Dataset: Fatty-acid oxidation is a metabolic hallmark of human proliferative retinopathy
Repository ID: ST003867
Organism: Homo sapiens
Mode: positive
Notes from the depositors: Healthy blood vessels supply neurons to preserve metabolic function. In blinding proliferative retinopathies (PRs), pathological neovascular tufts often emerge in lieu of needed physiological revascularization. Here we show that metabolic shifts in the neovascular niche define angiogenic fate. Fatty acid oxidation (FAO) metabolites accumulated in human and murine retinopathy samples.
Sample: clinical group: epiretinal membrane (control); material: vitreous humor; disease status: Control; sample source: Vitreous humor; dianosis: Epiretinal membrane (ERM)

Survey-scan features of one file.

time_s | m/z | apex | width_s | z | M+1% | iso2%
22 | 116.107 | 4.6e5 | 3 | - | - | -
22 | 144.138 | 3.2e5 | 3 | - | - | -
22 | 155.154 | 7.1e4 | 4 | - | - | -
22 | 144.982 | 4.4e5 | 7 | - | - | -
22 | 90.977 | 1.3e5 | 2 | - | - | -
22 | 462.147 | 8.2e4 | 6 | 1 | 33 | -
23 | 163.133 | 8.4e5 | 47 | - | - | -
23 | 118.065 | 6.7e5 | 22 | - | - | -
23 | 226.952 | 8.6e4 | 2 | - | - | -
23 | 122.096 | 8.2e4 | 80 | - | - | -
23 | 216.923 | 7.4e4 | 2 | - | - | -
23 | 133.983 | 6.8e4 | 5 | - | - | -
23 | 125.986 | 1.6e5 | 10 | - | - | -
23 | 184.986 | 9.5e4 | 15 | - | - | -
24 | 142.123 | 1.3e5 | 47 | - | - | -
24 | 107.967 | 1.2e5 | 10 | - | - | -
24 | 141.959 | 9.2e4 | 11 | - | - | -
24 | 135.102 | 8.3e5 | 20 | 1 | 5 | -
24 | 234.134 | 1.0e5 | 69 | - | - | -
25 | 85.076 | 1.7e5 | 2 | - | - | -
25 | 89.071 | 1.5e5 | 75 | - | - | -
25 | 120.056 | 7.9e4 | 75 | - | - | -
25 | 356.280 | 8.8e4 | 27 | - | - | -
26 | 182.985 | 1.7e5 | 11 | - | - | -
26 | 130.086 | 1.3e5 | 58 | - | - | -
27 | 85.076 | 1.4e5 | 2 | - | - | -
29 | 167.013 | 1.4e5 | 10 | - | - | -
29 | 130.065 | 6.9e4 | 44 | - | - | -
30 | 94.065 | 1.4e5 | 79 | - | - | -
32 | 173.081 | 1.6e5 | 52 | - | - | -
32 | 171.102 | 7.2e4 | 11 | - | - | -
35 | 85.076 | 1.2e5 | 3 | - | - | -
37 | 223.988 | 6.1e5 | 14 | - | - | -
40 | 83.060 | 1.2e6 | 18 | - | - | -
41 | 123.092 | 6.6e5 | 20 | - | - | -
41 | 158.154 | 5.3e5 | 20 | 1 | 10 | -
41 | 110.071 | 1.4e5 | 2 | - | - | -
43 | 140.107 | 1.3e6 | 32 | - | - | -
43 | 85.076 | 4.3e5 | 5 | - | - | -
43 | 82.053 | 3.6e5 | 7 | - | - | -
43 | 123.079 | 3.2e5 | 8 | - | - | -
43 | 76.039 | 7.6e4 | 5 | - | - | -
44 | 88.076 | 3.1e5 | 66 | - | - | -
44 | 239.089 | 7.9e4 | 46 | - | - | -
45 | 250.178 | 1.7e5 | 37 | - | - | -
45 | 304.176 | 7.6e4 | 71 | - | - | -
45 | 214.084 | 6.9e4 | 21 | - | - | -
50 | 85.076 | 5.9e5 | 2 | - | - | -
50 | 82.053 | 5.8e5 | 3 | - | - | -
50 | 123.079 | 5.4e5 | 2 | - | - | -
50 | 110.071 | 1.6e5 | 2 | - | - | -
50 | 76.039 | 9.0e4 | 3 | - | - | -
50 | 99.055 | 7.9e4 | 4 | - | - | -
52 | 214.084 | 7.0e4 | 5 | - | - | -
53 | 224.989 | 9.8e4 | 74 | - | - | -
54 | 200.972 | 1.3e5 | 74 | - | - | -
54 | 223.988 | 9.2e5 | 37 | - | - | -
55 | 140.107 | 1.2e6 | 2 | - | - | -
55 | 110.071 | 2.0e5 | 2 | - | - | -
55 | 76.039 | 7.9e4 | 5 | - | - | -
55 | 122.071 | 7.3e4 | 2 | - | - | -
56 | 82.053 | 7.2e5 | 3 | - | - | -
56 | 123.079 | 6.5e5 | 4 | 1 | 7 | -
56 | 85.076 | 5.9e5 | 3 | - | - | -
56 | 81.045 | 2.4e5 | 3 | - | - | -
56 | 85.040 | 8.3e4 | 3 | - | - | -
59 | 140.107 | 1.2e6 | 4 | - | - | -
60 | 214.084 | 7.0e4 | 15 | - | - | -
62 | 300.202 | 8.7e4 | 83 | - | - | -
62 | 140.107 | 1.2e6 | 12 | - | - | -
62 | 230.140 | 1.1e5 | 89 | - | - | -
63 | 82.053 | 5.1e5 | 4 | - | - | -
63 | 149.023 | 5.7e5 | 24 | - | - | -
65 | 168.077 | 7.6e4 | 66 | - | - | -
65 | 182.962 | 1.9e5 | 91 | - | - | -
66 | 445.223 | 7.2e4 | 5 | 1 | 26 | -
67 | 265.004 | 1.0e5 | 12 | - | - | -
67 | 440.268 | 7.9e4 | 6 | 1 | 22 | -
67 | 311.126 | 6.8e4 | 8 | - | - | -
68 | 250.988 | 1.3e5 | 10 | - | - | -
70 | 421.081 | 1.8e5 | 5 | 1 | 20 | -
71 | 463.270 | 1.2e5 | 5 | 1 | 21 | -
71 | 378.358 | 1.2e5 | 5 | 1 | 25 | -
71 | 256.227 | 7.5e4 | 65 | - | - | -
72 | 361.331 | 1.1e5 | 6 | 1 | 28 | -
72 | 364.342 | 8.8e4 | 6 | 1 | 25 | -
73 | 140.107 | 1.3e6 | 3 | - | - | -
73 | 228.196 | 8.9e5 | 63 | - | - | -
73 | 347.316 | 8.5e4 | 5 | 1 | 23 | -
73 | 319.284 | 7.6e4 | 6 | - | - | -
73 | 85.076 | 4.2e5 | 3 | - | - | -
73 | 123.079 | 3.4e5 | 3 | - | - | -
73 | 158.118 | 8.7e4 | 83 | - | - | -
76 | 218.988 | 1.9e5 | 7 | - | - | -
76 | 223.988 | 8.7e5 | 18 | - | - | -
76 | 214.085 | 6.7e4 | 7 | - | - | -
77 | 173.081 | 1.1e5 | 4 | - | - | -
77 | 422.384 | 1.1e5 | 6 | 1 | 26 | -
77 | 507.297 | 8.4e4 | 5 | 1 | 27 | -
77 | 408.368 | 8.0e4 | 8 | 1 | 25 | -
79 | 85.076 | 6.0e5 | 3 | - | - | -
79 | 82.053 | 4.7e5 | 7 | - | - | -
79 | 123.079 | 4.6e5 | 2 | - | - | -
79 | 110.071 | 2.6e5 | 2 | - | - | -
79 | 76.039 | 1.1e5 | 3 | - | - | -
79 | 156.954 | 1.0e5 | 5 | - | - | -
79 | 122.071 | 7.2e4 | 3 | - | - | -
79 | 126.103 | 6.8e4 | 2 | - | - | -
81 | 475.297 | 6.9e4 | 6 | 1 | 23 | -
82 | 385.178 | 1.6e5 | 6 | 1 | 20 | -
82 | 140.107 | 1.3e6 | 10 | - | - | -
82 | 338.342 | 1.7e5 | 39 | 1 | 24 | -
83 | 371.163 | 2.0e5 | 8 | 1 | 22 | -
84 | 466.411 | 1.8e5 | 5 | 1 | 28 | -
84 | 546.367 | 6.9e4 | 4 | - | - | -
85 | 357.147 | 1.9e5 | 7 | - | - | -
85 | 452.395 | 1.2e5 | 6 | 1 | 30 | -
85 | 438.379 | 1.1e5 | 38 | 1 | 23 | -
85 | 471.366 | 9.2e4 | 7 | 1 | 27 | -
85 | 85.076 | 3.7e5 | 3 | - | - | -
85 | 214.084 | 8.4e4 | 19 | - | - | -
85 | 214.180 | 7.4e4 | 75 | - | - | -
86 | 123.079 | 3.0e5 | 3 | 1 | 5 | -
86 | 139.050 | 8.2e4 | 63 | - | - | -
86 | 424.363 | 7.7e4 | 11 | - | - | -
86 | 110.060 | 6.9e4 | 8 | - | - | -
90 | 141.110 | 1.1e5 | 82 | - | - | -
91 | 110.071 | 1.8e5 | 4 | - | - | -
91 | 399.123 | 8.4e4 | 4 | 1 | 34 | -
92 | 123.079 | 3.7e5 | 5 | - | - | -
93 | 307.097 | 2.1e5 | 3 | 1 | 21 | -
93 | 795.727 | 8.2e4 | 5 | - | - | -
94 | 702.588 | 7.0e4 | 5 | 1 | 48 | -
95 | 780.708 | 7.3e4 | 5 | 1 | 60 | -
95 | 646.526 | 2.0e5 | 5 | 1 | 35 | -
95 | 794.724 | 1.4e5 | 5 | - | - | -
95 | 796.740 | 1.3e5 | 5 | 1 | 51 | -
95 | 674.557 | 1.3e5 | 4 | 1 | 44 | -
95 | 684.614 | 1.1e5 | 5 | 1 | 48 | -
95 | 782.724 | 1.0e5 | 6 | 1 | 50 | -
95 | 768.708 | 9.8e4 | 6 | 1 | 58 | -
95 | 792.708 | 8.0e4 | 5 | - | - | -
95 | 773.275 | 7.9e4 | 5 | 1 | 61 | 35
95 | 712.645 | 7.0e4 | 4 | 1 | 42 | -
95 | 766.692 | 7.0e4 | 5 | 1 | 51 | -
95 | 740.677 | 6.8e4 | 5 | 1 | 49 | -
96 | 369.352 | 1.2e6 | 6 | 1 | 26 | 4
96 | 656.583 | 1.7e5 | 5 | 1 | 43 | -
96 | 698.255 | 1.4e5 | 4 | 1 | 67 | 42
96 | 758.222 | 3.1e5 | 4 | 1 | 61 | 43
96 | 367.336 | 1.9e5 | 5 | 1 | 25 | -
96 | 628.552 | 1.2e5 | 5 | 1 | 43 | -
96 | 772.274 | 9.8e4 | 5 | - | - | -
96 | 399.326 | 9.8e4 | 12 | 1 | 32 | -
96 | 607.566 | 8.8e4 | 6 | 1 | 44 | -
96 | 618.494 | 8.3e4 | 6 | 1 | 38 | -
96 | 122.071 | 8.1e4 | 3 | - | - | -
96 | 214.085 | 7.7e4 | 12 | - | - | -
96 | 140.082 | 7.5e4 | 8 | - | - | -
96 | 660.541 | 7.0e4 | 5 | - | - | -
97 | 776.233 | 1.1e6 | 4 | 1 | 63 | 44
97 | 684.203 | 7.7e5 | 4 | 1 | 50 | 33
97 | 85.076 | 4.3e5 | 2 | - | - | -
97 | 515.413 | 3.9e5 | 5 | 1 | 32 | -
97 | 624.237 | 2.4e5 | 4 | 1 | 47 | 27
97 | 532.440 | 2.2e5 | 5 | 1 | 39 | -
97 | 600.520 | 8.6e4 | 5 | 1 | 44 | -
97 | 564.430 | 2.8e5 | 4 | 1 | 35 | -
97 | 510.437 | 2.3e5 | 3 | 1 | 31 | -
97 | 572.489 | 1.3e5 | 5 | 1 | 39 | -
97 | 698.593 | 7.6e4 | 5 | - | - | -
97 | 632.510 | 6.9e4 | 6 | - | - | -
98 | 544.457 | 3.5e5 | 4 | 1 | 27 | -
98 | 73.716 | 2.6e5 | 4 | - | - | -
98 | 647.459 | 1.8e5 | 4 | 1 | 49 | -
98 | 496.421 | 1.6e5 | 4 | - | - | -
98 | 73.715 | 1.1e5 | 3 | - | - | -
98 | 656.226 | 9.2e4 | 4 | 1 | 54 | -
98 | 605.316 | 8.6e4 | 4 | - | - | -
98 | 73.827 | 8.2e4 | 3 | - | - | -
98 | 217.159 | 7.9e4 | 6 | - | - | -
98 | 516.426 | 4.5e5 | 5 | 1 | 39 | -
98 | 666.369 | 3.2e5 | 4 | 1 | 46 | -
98 | 708.512 | 3.1e5 | 4 | 1 | 48 | -
98 | 429.089 | 2.6e5 | 6 | 1 | 28 | 23
98 | 680.481 | 2.2e5 | 4 | 1 | 48 | -
98 | 482.405 | 1.4e5 | 10 | 1 | 24 | -
98 | 503.108 | 1.1e5 | 5 | - | - | -
98 | 686.557 | 1.1e5 | 5 | 1 | 40 | -
98 | 582.207 | 1.1e5 | 3 | - | - | -
98 | 714.588 | 1.0e5 | 5 | - | - | -
98 | 607.391 | 1.0e5 | 4 | - | - | -
98 | 593.158 | 9.5e4 | 2 | - | - | -
98 | 521.118 | 9.0e4 | 3 | - | - | -
98 | 547.402 | 8.3e4 | 5 | - | - | -
98 | 551.504 | 8.2e4 | 8 | - | - | -
98 | 700.572 | 7.8e4 | 6 | - | - | -
98 | 448.116 | 6.8e4 | 5 | - | - | -
99 | 638.337 | 8.6e5 | 4 | 1 | 33 | 8
99 | 519.139 | 3.6e5 | 4 | 1 | 36 | 30
